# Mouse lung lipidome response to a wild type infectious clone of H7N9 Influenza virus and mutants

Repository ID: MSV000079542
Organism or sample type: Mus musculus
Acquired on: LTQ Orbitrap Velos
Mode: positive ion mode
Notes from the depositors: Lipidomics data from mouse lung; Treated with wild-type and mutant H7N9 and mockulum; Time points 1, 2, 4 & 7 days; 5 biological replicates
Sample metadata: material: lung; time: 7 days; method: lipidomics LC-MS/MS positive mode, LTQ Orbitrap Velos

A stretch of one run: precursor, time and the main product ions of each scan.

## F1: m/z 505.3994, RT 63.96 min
'221.0990': 10 | '281.0489': 45 | '282.0693': 26 | '283.0115': 55 | '342.0333': 10 |
'343.1161': 12 | '415.3329': 9 | '417.0598': 35 | '442.2144': 9 | '445.4842': 12 |
'460.3373': 34 | '487.4523': 100 | '488.3891': 24 | '489.1774': 13

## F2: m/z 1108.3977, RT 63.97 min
'451.3006': 16 | '732.9259': 21 | '831.2756': 23 | '835.8846': 19 | '860.2184': 20 |
'939.7064': 24 | '942.6658': 15 | '962.0433': 19 | '1046.8221': 18 | '1049.1066': 33 |
'1050.2463': 62 | '1065.7703': 17 | '1091.1753': 100 | '1092.0857': 85

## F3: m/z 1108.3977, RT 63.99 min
'836.0243': 17 | '836.9448': 24 | '851.6792': 25 | '876.0692': 20 | '882.0360': 20 |
'1018.0828': 19 | '1019.9678': 17 | '1049.0281': 21 | '1049.9467': 21 | '1062.8090': 25 |
'1072.4677': 22 | '1089.9954': 100 | '1091.0133': 58 | '1092.1932': 20

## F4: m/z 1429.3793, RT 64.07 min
'371.2227': 27 | '563.1044': 27 | '564.2052': 42 | '583.1370': 29 | '711.2866': 27 |
'735.7985': 38 | '851.5767': 77 | '1222.0106': 31 | '1230.0193': 27 | '1327.3987': 40 |
'1369.4224': 40 | '1370.8103': 30 | '1394.3342': 20 | '1411.6119': 100

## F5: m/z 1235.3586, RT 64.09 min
'282.0401': 10 | '295.1158': 17 | '355.2598': 16 | '429.1553': 41 | '430.2786': 9 |
'445.2778': 10 | '503.2557': 19 | '652.2285': 10 | '810.8068': 16 | '1133.2767': 13 |
'1185.0714': 9 | '1186.3300': 100 | '1200.2998': 45 | '1217.4581': 36

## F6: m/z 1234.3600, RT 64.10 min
'267.1507': 12 | '295.0912': 4 | '341.0409': 7 | '355.1653': 17 | '385.0868': 3 |
'428.9921': 17 | '445.1457': 13 | '476.2689': 4 | '503.1813': 4 | '650.8601': 8 |
'815.3192': 6 | '1185.2729': 100 | '1186.1578': 4 | '1199.3940': 38

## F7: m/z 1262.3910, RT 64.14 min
'325.0327': 15 | '326.0487': 24 | '341.0629': 85 | '355.1392': 72 | '429.0985': 100 |
'430.1868': 49 | '503.1834': 43 | '504.1540': 32 | '1186.3531': 15 | '1199.6788': 15 |
'1200.5630': 21 | '1203.1635': 20 | '1228.5669': 15 | '1235.3136': 22

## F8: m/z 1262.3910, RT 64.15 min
'281.0601': 27 | '325.2885': 9 | '327.0177': 6 | '341.1271': 34 | '355.0375': 100 |
'415.0888': 9 | '429.1726': 54 | '503.2249': 66 | '982.8904': 5 | '1082.6284': 5 |
'1184.2263': 12 | '1185.3551': 21 | '1199.3011': 33 | '1217.0593': 6

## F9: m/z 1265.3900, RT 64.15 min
'281.1895': 34 | '341.1968': 35 | '355.3097': 86 | '356.1485': 45 | '357.2482': 32 |
'429.1771': 72 | '430.1139': 55 | '431.1899': 54 | '504.2505': 100 | '505.2317': 40 |
'969.5983': 31 | '1172.3755': 46 | '1188.5437': 72 | '1202.2762': 64

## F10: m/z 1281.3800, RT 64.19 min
'546.5922': 43 | '601.4048': 23 | '759.2988': 29 | '851.4708': 22 | '893.9404': 26 |
'1085.8817': 58 | '1119.0582': 42 | '1128.8210': 56 | '1221.6525': 84 | '1237.4838': 23 |
'1249.0433': 24 | '1263.3561': 100 | '1264.3094': 65 | '1266.2206': 25

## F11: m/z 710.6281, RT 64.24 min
'409.3400': 9 | '410.3960': 21 | '411.4059': 16 | '437.4282': 13 | '438.4932': 24 |
'439.4450': 17 | '564.6525': 4 | '576.5507': 12 | '577.5920': 34 | '605.7228': 14 |
'664.7598': 17 | '665.5371': 100 | '692.7284': 14 | '693.6569': 25

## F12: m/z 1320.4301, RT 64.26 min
'517.4692': 48 | '723.1996': 26 | '779.9768': 21 | '896.8910': 24 | '917.6952': 36 |
'920.8302': 30 | '954.7325': 44 | '956.0200': 41 | '1014.0131': 38 | '1057.5364': 42 |
'1116.8702': 33 | '1272.6931': 25 | '1301.8068': 100 | '1303.1449': 74

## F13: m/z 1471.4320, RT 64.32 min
'357.0567': 6 | '599.6672': 30 | '869.5460': 5 | '870.4371': 10 | '873.5854': 100 |
'874.4006': 4 | '875.5601': 7 | '899.7708': 10 | '1359.2239': 14 | '1415.9437': 19 |
'1416.8922': 43

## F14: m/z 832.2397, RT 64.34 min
'149.0452': 37 | '221.0848': 45 | '225.0433': 20 | '239.0954': 21 | '281.0518': 37 |
'285.0103': 27 | '299.0624': 47 | '341.0187': 18 | '344.9773': 10 | '355.0706': 100 |
'356.0712': 18 | '359.0294': 25 | '400.9857': 9 | '415.0376': 23

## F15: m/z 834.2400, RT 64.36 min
'149.0449': 57 | '221.0843': 61 | '225.0430': 28 | '239.0950': 25 | '281.0514': 44 |
'285.0096': 34 | '299.0620': 54 | '300.0623': 18 | '301.0589': 20 | '355.0699': 100 |
'356.0707': 52 | '357.0677': 67 | '359.0287': 25 | '417.0351': 18

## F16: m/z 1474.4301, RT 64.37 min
'520.3595': 5 | '599.6501': 8 | '600.7076': 5 | '601.6444': 29 | '639.7944': 4 |
'855.5447': 11 | '873.4827': 58 | '874.5028': 18 | '875.6011': 100 | '876.3669': 6 |
'1211.8311': 9 | '1415.8395': 12 | '1456.5901': 7

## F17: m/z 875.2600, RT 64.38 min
'184.1045': 10 | '600.5996': 6 | '601.7368': 8 | '711.5676': 4 | '733.7666': 100 |
'734.7616': 37 | '751.7032': 6 | '815.6885': 7 | '816.7842': 13 | '831.7076': 100 |
'832.7468': 52 | '856.7871': 5 | '857.9290': 11 | '865.5981': 5

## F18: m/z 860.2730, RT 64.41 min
'184.0763': 11 | '207.9967': 16 | '355.1575': 63 | '429.0674': 11 | '503.0579': 21 |
'653.7256': 12 | '674.6350': 26 | '675.5702': 23 | '772.5927': 21 | '773.5797': 13 |
'801.5868': 100 | '817.6362': 14 | '841.8391': 11 | '842.5814': 21

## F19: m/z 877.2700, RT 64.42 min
'184.0269': 17 | '371.0466': 19 | '446.2996': 16 | '489.3635': 6 | '597.5366': 11 |
'621.6447': 9 | '735.6200': 99 | '736.7106': 100 | '818.4849': 6 | '832.8612': 15 |
'833.6985': 45 | '834.7172': 10 | '842.7537': 6 | '859.7216': 41

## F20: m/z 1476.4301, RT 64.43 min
'599.5453': 34 | '600.5537': 15 | '601.7070': 9 | '603.7932': 21 | '850.4924': 10 |
'858.1073': 12 | '873.6373': 28 | '874.6553': 100 | '875.5166': 92 | '876.5878': 79 |
'877.5215': 26 | '878.5416': 23 | '903.7677': 21 | '1378.9575': 9

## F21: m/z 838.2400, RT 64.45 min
'146.9819': 41 | '149.0449': 29 | '184.0733': 51 | '221.0842': 22 | '223.0809': 22 |
'283.0485': 21 | '301.0590': 31 | '356.0701': 19 | '357.0680': 59 | '358.0681': 44 |
'359.0654': 36 | '654.6132': 100 | '655.6292': 24 | '778.6066': 40

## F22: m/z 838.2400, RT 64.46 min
'268.9566': 8 | '283.0396': 16 | '285.0458': 8 | '355.0995': 15 | '356.1003': 21 |
'357.0747': 54 | '358.0621': 39 | '359.0594': 40 | '360.0937': 13 | '507.1173': 11 |
'653.6194': 20 | '655.7070': 10 | '778.6709': 100 | '779.6608': 75

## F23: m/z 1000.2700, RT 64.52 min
'223.0643': 4 | '237.0790': 100 | '238.0794': 33 | '239.0760': 40 | '240.0757': 5 |
'618.5472': 3 | '711.4031': 3 | '742.5168': 4 | '882.4284': 3

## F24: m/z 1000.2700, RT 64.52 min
'207.0457': 7 | '237.0573': 100 | '238.0356': 42 | '239.0029': 50 | '239.9955': 9 |
'281.0870': 6 | '311.1533': 7 | '312.1049': 16 | '355.1501': 10 | '357.0571': 10 |
'371.1057': 8 | '373.0715': 9 | '430.1557': 7 | '461.2590': 8

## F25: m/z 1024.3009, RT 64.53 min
'237.0585': 44 | '355.0934': 45 | '371.1704': 29 | '697.4043': 25 | '835.7983': 43 |
'900.7727': 28 | '919.8912': 30 | '947.3068': 91 | '964.2657': 55 | '965.4347': 47 |
'966.5767': 33 | '992.4205': 37 | '1005.9526': 100 | '1006.9578': 94

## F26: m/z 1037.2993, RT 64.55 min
'341.0495': 38 | '415.1830': 24 | '445.1848': 41 | '461.2349': 36 | '519.3239': 23 |
'763.1232': 21 | '911.6843': 26 | '950.1472': 32 | '976.1018': 26 | '977.2008': 22 |
'978.9160': 29 | '1008.0647': 37 | '1020.0271': 100 | '1020.9896': 98

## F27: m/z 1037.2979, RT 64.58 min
'633.6982': 14 | '647.6039': 15 | '671.1740': 29 | '715.7275': 15 | '767.6145': 14 |
'824.1198': 21 | '875.8588': 17 | '897.8131': 33 | '950.7446': 15 | '977.4026': 14 |
'979.8826': 17 | '993.9868': 13 | '1018.9200': 100 | '1019.9658': 56

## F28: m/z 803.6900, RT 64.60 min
'184.0067': 100 | '185.0079': 24 | '186.0105': 7 | '662.6630': 19 | '679.6207': 3 |
'744.6112': 3 | '747.3353': 4 | '759.5496': 8 | '760.5498': 15 | '784.7108': 8 |
'785.7234': 23

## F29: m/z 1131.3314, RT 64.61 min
'267.0280': 25 | '281.0132': 35 | '281.9916': 18 | '340.9739': 58 | '341.9899': 24 |
'355.0257': 96 | '355.9779': 46 | '371.0383': 95 | '372.0785': 35 | '429.1705': 62 |
'430.0990': 29 | '445.0576': 100 | '446.0130': 49 | '1112.7385': 16

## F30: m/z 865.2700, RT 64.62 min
'183.9657': 4 | '681.5963': 16 | '682.6908': 10 | '805.6084': 100 | '806.5887': 62 |
'847.6980': 6

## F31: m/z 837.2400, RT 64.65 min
'146.9818': 21 | '149.0449': 16 | '184.0732': 14 | '221.0844': 12 | '301.0589': 10 |
'355.0700': 12 | '356.0708': 16 | '357.0678': 28 | '358.0682': 21 | '652.5995': 14 |
'653.6039': 100 | '654.6140': 32 | '777.5961': 36 | '778.6064': 19

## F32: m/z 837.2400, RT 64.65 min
'281.0041': 7 | '282.0202': 7 | '283.0168': 12 | '355.0583': 20 | '356.0690': 26 |
'357.0478': 50 | '358.0265': 36 | '359.0348': 19 | '505.1510': 7 | '506.0969': 9 |
'651.5829': 8 | '776.6688': 8 | '777.6666': 100 | '778.6442': 72

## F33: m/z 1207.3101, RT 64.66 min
'267.0064': 54 | '329.0025': 24 | '341.0393': 71 | '342.0360': 60 | '355.0767': 85 |
'356.1127': 25 | '357.0056': 27 | '357.9052': 23 | '371.0917': 100 | '373.1398': 42 |
'429.0316': 50 | '431.0399': 74 | '446.1524': 52 | '448.1675': 45

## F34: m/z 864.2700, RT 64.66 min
'91.9779': 10 | '146.9817': 56 | '184.0730': 100 | '187.8555': 11 | '212.2629': 10 |
'250.1553': 9 | '347.1541': 8 | '415.0865': 9 | '659.5919': 31 | '681.5815': 32 |
'805.5637': 16

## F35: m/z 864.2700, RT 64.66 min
'184.0817': 4 | '679.7816': 4 | '681.6594': 17 | '804.7274': 19 | '805.6226': 100 |
'806.4918': 4 | '845.8871': 6 | '846.7323': 4

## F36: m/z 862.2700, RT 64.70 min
'474.5600': 12 | '589.6733': 8 | '655.7097': 14 | '677.6575': 23 | '678.6748': 7 |
'679.6874': 16 | '764.5165': 15 | '775.5847': 28 | '780.7581': 9 | '802.6624': 100 |
'803.7179': 65 | '817.2050': 11 | '843.9963': 14 | '844.7960': 15

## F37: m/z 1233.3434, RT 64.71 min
'266.9093': 35 | '355.1583': 60 | '370.9052': 42 | '430.1343': 40 | '445.1184': 100 |
'446.1687': 41 | '520.2137': 36 | '660.0333': 36 | '1050.9697': 40 | '1152.0828': 47 |
'1172.9956': 49 | '1205.0812': 34 | '1215.2236': 45 | '1216.1256': 41

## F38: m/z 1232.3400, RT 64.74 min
'341.0042': 36 | '355.1722': 100 | '429.1816': 80 | '503.1800': 51 | '743.6132': 27 |
'753.7715': 22 | '905.8307': 30 | '966.0582': 23 | '967.5527': 23 | '1100.2091': 32 |
'1169.0099': 21 | '1172.2517': 52 | '1173.9430': 25 | '1214.6334': 54

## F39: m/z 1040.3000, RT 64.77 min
'446.1786': 19 | '709.1426': 19 | '755.3521': 38 | '812.7899': 29 | '835.8066': 81 |
'837.7516': 27 | '853.7988': 21 | '963.0339': 28 | '977.0062': 27 | '978.0316': 19 |
'979.9419': 34 | '991.3970': 100 | '1021.8950': 84 | '1022.9073': 80

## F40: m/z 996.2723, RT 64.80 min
'207.0268': 4 | '237.0121': 100 | '267.0084': 4 | '280.9837': 8 | '311.0121': 20 |
'340.9412': 5 | '355.0154': 11 | '371.0450': 12 | '385.0862': 5 | '429.0880': 9 |
'445.1518': 7 | '459.1375': 6 | '503.1320': 6 | '607.2181': 10

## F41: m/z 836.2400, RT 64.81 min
'146.9820': 17 | '149.0448': 3 | '184.0733': 10 | '207.9978': 3 | '355.0699': 3 |
'356.0713': 3 | '357.0683': 6 | '652.6006': 100 | '653.6051': 39 | '776.5924': 32 |
'777.5975': 13

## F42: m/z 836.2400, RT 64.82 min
'356.0387': 3 | '357.1156': 6 | '651.5913': 13 | '652.6494': 4 | '776.6520': 100 |
'777.6017': 52

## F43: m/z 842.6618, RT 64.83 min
'183.9681': 100 | '657.5847': 21 | '701.6298': 6 | '757.6249': 5 | '782.8180': 3 |
'783.6696': 4 | '784.6649': 5 | '824.8254': 7

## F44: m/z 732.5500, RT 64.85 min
'183.9822': 100 | '364.2409': 11 | '369.2880': 3 | '392.2706': 5 | '420.2800': 6 |
'591.6859': 14 | '714.5510': 9

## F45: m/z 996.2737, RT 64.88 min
'223.0649': 4 | '226.1082': 3 | '237.0792': 100 | '238.0798': 22 | '239.0758': 16

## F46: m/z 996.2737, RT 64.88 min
'207.1439': 6 | '237.0223': 100 | '238.0111': 37 | '239.0409': 28 | '281.0457': 7 |
'311.2310': 9 | '355.0706': 5 | '371.1678': 9 | '385.2688': 5 | '445.1684': 5 |
'459.2457': 6 | '503.2162': 7 | '505.1202': 5 | '520.1271': 5

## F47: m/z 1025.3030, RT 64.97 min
'237.0499': 12 | '755.3545': 7 | '771.2815': 7 | '838.6571': 5 | '864.7643': 13 |
'941.7640': 5 | '964.2552': 6 | '965.9294': 9 | '967.8832': 8 | '969.0786': 5 |
'977.2915': 100 | '989.8927': 5 | '1008.0028': 34 | '1009.0037': 26

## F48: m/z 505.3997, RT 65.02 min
'221.1119': 17 | '281.0100': 61 | '282.1151': 41 | '283.0154': 76 | '343.1208': 16 |
'415.0363': 13 | '417.0052': 43 | '445.3850': 14 | '459.6872': 15 | '460.3938': 37 |
'469.5545': 16 | '487.4152': 100 | '488.3920': 23 | '489.1730': 20

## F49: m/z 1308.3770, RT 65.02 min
'341.0965': 6 | '355.0564': 4 | '356.1876': 3 | '371.1157': 4 | '429.1590': 21 |
'520.1920': 4 | '767.9882': 4 | '869.8209': 3 | '1119.9124': 5 | '1244.1305': 4 |
'1260.1844': 100 | '1274.4528': 19 | '1278.0245': 6 | '1291.1539': 15

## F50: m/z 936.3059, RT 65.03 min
'104.1072': 7 | '162.9072': 7 | '183.1205': 5 | '206.0575': 6 | '220.2319': 5 |
'237.0792': 100 | '304.2012': 5 | '305.9806': 49 | '306.9804': 10 | '311.0957': 7 |
'333.2071': 7 | '364.8606': 5 | '416.4615': 5 | '759.5704': 6

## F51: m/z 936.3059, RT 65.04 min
'207.0239': 8 | '237.0217': 100 | '281.1213': 5 | '305.9265': 6 | '311.1017': 20 |
'355.0611': 12 | '371.0856': 10 | '385.1517': 8 | '429.0513': 7 | '459.1824': 8 |
'607.1682': 7 | '681.1064': 7 | '917.7693': 15 | '918.8046': 12

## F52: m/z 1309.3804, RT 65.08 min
'357.1010': 14 | '358.0565': 4 | '429.7742': 7 | '1261.2308': 21 | '1262.3347': 100 |
'1276.5417': 6

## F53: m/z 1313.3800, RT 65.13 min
'341.0358': 16 | '356.1918': 6 | '357.0888': 7 | '430.1895': 4 | '503.3026': 11 |
'507.1076': 10 | '580.1001': 4 | '651.6989': 4 | '655.2597': 8 | '1248.4739': 5 |
'1263.1251': 43 | '1264.3059': 100 | '1278.4315': 40 | '1295.0010': 5

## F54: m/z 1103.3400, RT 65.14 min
'163.0611': 4 | '223.0642': 5 | '237.0791': 100 | '238.0797': 34 | '239.0759': 21 |
'311.0979': 6

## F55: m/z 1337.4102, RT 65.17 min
'281.0578': 19 | '342.1066': 21 | '355.0641': 94 | '356.0372': 26 | '415.0285': 18 |
'429.1337': 100 | '430.0377': 67 | '503.1812': 28 | '504.1497': 34 | '1244.2471': 18 |
'1260.3618': 25 | '1263.1416': 17 | '1273.4911': 39 | '1274.4246': 35

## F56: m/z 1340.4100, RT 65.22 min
'280.9625': 28 | '355.0727': 26 | '356.0605': 54 | '356.8727': 28 | '372.2367': 45 |
'429.0544': 100 | '431.1074': 39 | '432.0720': 25 | '447.0757': 28 | '505.2473': 36 |
'1152.0594': 26 | '1262.5054': 33 | '1277.3521': 63 | '1294.5543': 27

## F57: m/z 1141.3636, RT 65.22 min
'292.6774': 38 | '339.1918': 56 | '516.5341': 24 | '661.3817': 25 | '745.6514': 38 |
'835.8141': 54 | '926.0654': 40 | '950.7968': 39 | '951.5068': 27 | '977.4320': 49 |
'1082.1376': 100 | '1108.0513': 20 | '1108.8193': 83 | '1124.3373': 75

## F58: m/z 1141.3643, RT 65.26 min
'515.6552': 22 | '645.3987': 16 | '690.7825': 16 | '782.4692': 20 | '833.4561': 18 |
'903.6904': 22 | '916.7335': 25 | '960.8192': 18 | '1023.0807': 21 | '1026.0090': 35 |
'1064.7437': 27 | '1081.1628': 27 | '1094.0802': 17 | '1123.2261': 100

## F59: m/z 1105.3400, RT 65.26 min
'149.0446': 4 | '163.0599': 4 | '223.0640': 10 | '225.0587': 5 | '237.0789': 100 |
'238.0795': 45 | '239.0758': 50 | '240.0777': 11 | '241.0706': 5

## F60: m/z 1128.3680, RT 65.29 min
'237.0364': 7 | '341.0659': 9 | '429.1996': 15 | '489.2311': 6 | '496.5997': 6 |
'498.3899': 6 | '503.1789': 9 | '829.1969': 8 | '1049.9427': 6 | '1051.2310': 100 |
'1052.0327': 6 | '1068.1432': 12 | '1083.8029': 15 | '1111.1617': 6

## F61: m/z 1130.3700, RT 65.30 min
'327.1266': 14 | '367.1572': 13 | '371.1444': 37 | '429.1221': 15 | '504.3655': 16 |
'520.4897': 20 | '576.9109': 33 | '1037.8123': 19 | '1053.4147': 100 | '1067.9032': 19 |
'1069.9948': 20 | '1071.7650': 39 | '1085.7812': 32 | '1094.6313': 15

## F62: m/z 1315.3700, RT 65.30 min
'147.0201': 30 | '202.7659': 32 | '241.8017': 37 | '327.0579': 35 | '380.2441': 31 |
'485.5179': 34 | '519.7054': 36 | '643.1805': 33 | '780.1138': 36 | '853.2934': 33 |
'1194.0442': 31 | '1243.8779': 39 | '1262.8909': 50 | '1298.0984': 100

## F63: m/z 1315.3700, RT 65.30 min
'358.0210': 33 | '374.3164': 45 | '979.9634': 55 | '1265.6292': 40 | '1266.5005': 100

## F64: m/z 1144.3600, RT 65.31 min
'325.1337': 24 | '355.2165': 38 | '421.2710': 47 | '429.2520': 100 | '503.1881': 64 |
'505.2618': 25 | '519.1528': 32 | '782.3390': 27 | '1038.4207': 26 | '1067.3638': 27 |
'1117.4995': 35 | '1126.2560': 27 | '1127.2115': 44 | '1134.9529': 49

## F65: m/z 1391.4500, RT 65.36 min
'803.5527': 33 | '1139.8798': 20 | '1373.4698': 100

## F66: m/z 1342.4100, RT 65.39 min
'280.9974': 69 | '340.9799': 28 | '355.0807': 69 | '356.1559': 37 | '432.1682': 49 |
'490.1785': 31 | '504.2020': 76 | '791.7061': 33 | '877.3477': 34 | '1041.9119': 28 |
'1265.4004': 34 | '1279.5316': 100 | '1284.1396': 31 | '1324.3633': 59

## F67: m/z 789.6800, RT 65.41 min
'184.0154': 100 | '184.9792': 12 | '604.6089': 9 | '648.7227': 5 | '771.7694': 11

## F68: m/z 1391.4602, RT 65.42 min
'750.8531': 17 | '794.8636': 21 | '1055.7888': 29 | '1074.1074': 78 | '1113.5659': 35 |
'1127.7714': 65 | '1205.8881': 22 | '1279.3417': 46 | '1296.6580': 51 | '1332.6390': 48 |
'1349.7527': 31 | '1360.5339': 17 | '1375.4766': 23 | '1384.6035': 100

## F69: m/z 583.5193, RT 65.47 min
'267.2094': 53 | '285.2177': 100 | '295.2372': 7 | '327.2379': 33 | '393.2835': 7 |
'451.3649': 8 | '453.3810': 7 | '520.2712': 10 | '523.5019': 24 | '525.4468': 9 |
'538.6006': 14 | '541.5439': 8 | '565.4965': 45 | '566.4465': 33

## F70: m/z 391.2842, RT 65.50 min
'113.0797': 33 | '148.9589': 98 | '166.9783': 24 | '233.2325': 4 | '261.0981': 19 |
'278.2989': 3 | '279.1264': 100 | '373.2662': 8 | '374.2294': 3

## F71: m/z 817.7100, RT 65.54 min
'183.9909': 100 | '184.9725': 15 | '185.9643': 3 | '798.7310': 14 | '799.7300': 11

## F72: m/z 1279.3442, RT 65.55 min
'281.0751': 43 | '324.9730': 29 | '341.0040': 66 | '341.9736': 29 | '343.0448': 29 |
'355.0119': 100 | '356.0748': 43 | '371.0632': 74 | '372.1078': 31 | '429.0742': 86 |
'430.1720': 46 | '431.0958': 32 | '445.1509': 83 | '446.1674': 28

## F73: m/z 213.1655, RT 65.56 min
'107.1384': 7 | '121.1108': 15 | '133.1102': 5 | '143.1159': 16 | '145.1428': 3 |
'153.1469': 9 | '157.1095': 100 | '167.0793': 6 | '171.1354': 37 | '181.1675': 3 |
'195.1464': 57 | '196.1175': 11

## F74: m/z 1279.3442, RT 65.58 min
'280.9850': 27 | '324.9993': 19 | '340.9774': 66 | '354.9810': 100 | '356.0837': 42 |
'370.9891': 65 | '372.0292': 38 | '429.1037': 87 | '430.1602': 31 | '445.1450': 86 |
'446.1651': 51 | '503.1912': 26 | '519.0334': 23 | '1261.1525': 28

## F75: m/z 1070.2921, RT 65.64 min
'237.0182': 100 | '280.9744': 5 | '311.0544': 19 | '341.0387': 9 | '355.0151': 21 |
'371.1711': 13 | '385.1481': 7 | '429.0470': 17 | '445.1128': 10 | '459.2011': 7 |
'503.0880': 7 | '533.1696': 5 | '607.1501': 10 | '681.2633': 9

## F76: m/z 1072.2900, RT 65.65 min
'223.0647': 5 | '237.0791': 100 | '238.0796': 23 | '239.0758': 14 | '311.0996': 5

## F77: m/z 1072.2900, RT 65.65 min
'237.0717': 100 | '238.0658': 25 | '239.0814': 13 | '311.1971': 15 | '355.1497': 15 |
'356.0668': 9 | '371.1439': 8 | '373.2390': 7 | '385.2556': 7 | '429.1725': 10 |
'445.2135': 8 | '459.2078': 10 | '461.2252': 8 | '607.3610': 8

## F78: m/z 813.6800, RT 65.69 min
'183.9943': 100 | '628.5835': 11 | '753.6112': 6 | '754.6229': 6 | '795.7444': 20

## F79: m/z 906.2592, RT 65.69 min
'149.0450': 48 | '167.0555': 10 | '221.0845': 62 | '225.0431': 41 | '239.0951': 29 |
'281.0515': 37 | '285.0099': 33 | '299.0621': 45 | '341.0184': 56 | '355.0703': 100 |
'359.0290': 85 | '400.9853': 14 | '415.0372': 18 | '429.0892': 30

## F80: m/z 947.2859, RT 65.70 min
'587.8263': 49 | '639.7239': 38 | '648.4185': 37 | '667.5955': 85 | '784.1844': 65 |
'785.7147': 38 | '859.1614': 36 | '865.8356': 37 | '884.0217': 41 | '884.9789': 88 |
'887.7949': 49 | '902.1215': 66 | '928.7267': 58 | '929.6416': 100

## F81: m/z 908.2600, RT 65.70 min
'149.0450': 81 | '221.0845': 86 | '225.0431': 57 | '239.0950': 40 | '281.0515': 43 |
'285.0099': 38 | '299.0621': 54 | '341.0182': 60 | '355.0703': 100 | '356.0712': 47 |
'357.0681': 52 | '359.0289': 92 | '360.0294': 37 | '361.0265': 46

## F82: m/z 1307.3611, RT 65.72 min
'341.0619': 41 | '371.1788': 33 | '430.2030': 43 | '445.1270': 100 | '446.1826': 32 |
'674.9796': 37 | '879.0648': 52 | '955.5638': 45 | '973.3235': 40 | '978.3220': 40 |
'1053.4030': 36 | '1065.0637': 41 | '1233.3354': 32 | '1289.3590': 59

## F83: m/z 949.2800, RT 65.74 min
'253.0582': 11 | '395.4068': 39 | '411.2866': 22 | '579.5676': 37 | '676.5063': 17 |
'801.7708': 20 | '831.5314': 51 | '842.5653': 12 | '846.5427': 54 | '865.8668': 37 |
'867.9489': 100 | '892.4562': 12 | '931.6985': 44 | '932.8141': 37

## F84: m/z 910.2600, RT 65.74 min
'149.0450': 96 | '221.0844': 89 | '222.0849': 38 | '223.0808': 42 | '225.0430': 67 |
'299.0621': 50 | '341.0179': 38 | '343.0161': 59 | '355.0699': 73 | '356.0709': 58 |
'357.0684': 100 | '359.0306': 65 | '360.0293': 51 | '361.0263': 91

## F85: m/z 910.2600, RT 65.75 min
'341.0001': 13 | '341.9742': 13 | '342.9662': 27 | '355.0441': 32 | '356.0595': 28 |
'357.0475': 46 | '358.0213': 19 | '359.0237': 12 | '429.1013': 41 | '430.0933': 48 |
'431.0728': 100 | '432.0571': 52 | '433.0495': 35 | '893.0731': 12

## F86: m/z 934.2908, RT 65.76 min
'355.1159': 44 | '429.1403': 75 | '503.1373': 26 | '577.1182': 29 | '633.5281': 75 |
'651.3754': 40 | '803.6749': 27 | '823.8251': 34 | '871.8995': 26 | '873.8041': 28 |
'874.7935': 26 | '888.6858': 28 | '916.1250': 100 | '916.8610': 63

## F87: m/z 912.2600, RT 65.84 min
'149.0449': 84 | '151.0417': 41 | '221.0844': 70 | '223.0808': 57 | '225.0430': 48 |
'301.0596': 42 | '343.0160': 53 | '356.0708': 45 | '357.0680': 100 | '358.0678': 64 |
'359.0639': 55 | '361.0271': 72 | '362.0257': 47 | '363.0247': 44

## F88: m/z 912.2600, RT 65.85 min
'343.0215': 34 | '343.9990': 21 | '355.0535': 21 | '356.0478': 27 | '357.0364': 54 |
'358.0389': 40 | '359.0421': 33 | '429.0951': 19 | '430.0966': 38 | '431.1012': 96 |
'432.0857': 86 | '433.0779': 100 | '434.0576': 36 | '435.1310': 18

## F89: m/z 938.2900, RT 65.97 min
'306.0076': 100 | '306.9164': 36 | '551.4865': 13 | '639.3954': 24 | '655.6580': 15 |
'820.9213': 43 | '836.2004': 41 | '836.8704': 29 | '876.9614': 18 | '878.6516': 73 |
'880.5409': 13 | '902.6963': 20 | '919.7987': 43 | '920.7338': 85

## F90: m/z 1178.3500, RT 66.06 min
'163.0606': 6 | '223.0639': 8 | '237.0792': 100 | '238.0797': 37 | '239.0757': 32 |
'240.0785': 4 | '311.0989': 5 | '312.1007': 3

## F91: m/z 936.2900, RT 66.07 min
'305.9574': 32 | '635.5505': 20 | '651.3682': 20 | '655.5278': 24 | '675.4890': 21 |
'680.6049': 27 | '684.4429': 31 | '820.8148': 22 | '874.0703': 40 | '876.3690': 78 |
'878.7634': 22 | '899.5414': 51 | '917.8547': 45 | '918.8345': 100
